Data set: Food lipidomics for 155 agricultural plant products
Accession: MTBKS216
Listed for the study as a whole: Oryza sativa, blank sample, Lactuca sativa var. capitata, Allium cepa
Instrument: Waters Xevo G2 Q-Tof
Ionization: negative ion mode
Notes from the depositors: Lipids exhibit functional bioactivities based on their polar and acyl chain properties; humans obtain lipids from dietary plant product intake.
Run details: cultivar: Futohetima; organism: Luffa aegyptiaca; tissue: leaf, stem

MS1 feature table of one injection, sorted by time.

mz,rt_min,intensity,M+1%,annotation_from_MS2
712.494,4.00,8.6e4,44,PE 34:3; C39H72NO8P [M-H]-
822.547,4.00,1.9e4,-,
838.559,4.00,9.7e3,50,
1489.042,4.00,2.7e3,-,
383.353,4.00,2.3e3,-,
1498.033,4.00,1.8e3,-,
1495.051,4.00,1.5e3,-,
1463.028,4.00,1.2e3,-,
845.554,4.00,1.1e3,-,
759.527,4.00,1.0e3,-,
747.519,4.03,6.6e4,45,PG 34:1; C40H77O10P [M-H]-
826.562,4.03,2.5e4,-,
685.483,4.03,1.6e4,41,C38H70O8P-
828.568,4.03,3.2e3,24,
1434.004,4.03,2.4e3,86,
861.549,4.03,1.7e3,-,
700.492,4.03,1.4e3,-,
751.513,4.03,8.9e2,-,
811.521,4.03,8.7e2,-,
767.524,4.03,8.0e2,-,
738.508,4.06,1.6e4,45,PE 36:4; C41H74NO8P [M-H]-
1497.053,4.06,1.6e3,-,
809.543,4.06,1.4e3,-,
847.559,4.10,7.9e3,-,
961.613,4.10,4.6e3,-,
659.466,4.10,2.8e3,-,
871.557,4.13,2.2e3,-,
711.499,4.15,2.6e3,-,
773.531,4.15,1.3e3,-,
853.578,4.15,8.1e2,-,
802.561,4.16,5.2e4,46,
797.542,4.16,2.8e4,53,
742.536,4.16,1.7e3,55,
816.576,4.16,1.1e3,-,
176.844,4.16,1.0e3,-,
726.513,4.16,8.4e2,64,
852.560,4.17,2.4e3,-,
1560.116,4.17,1.1e3,116,
1467.048,4.17,1.1e3,-,
835.559,4.21,7.0e4,51,
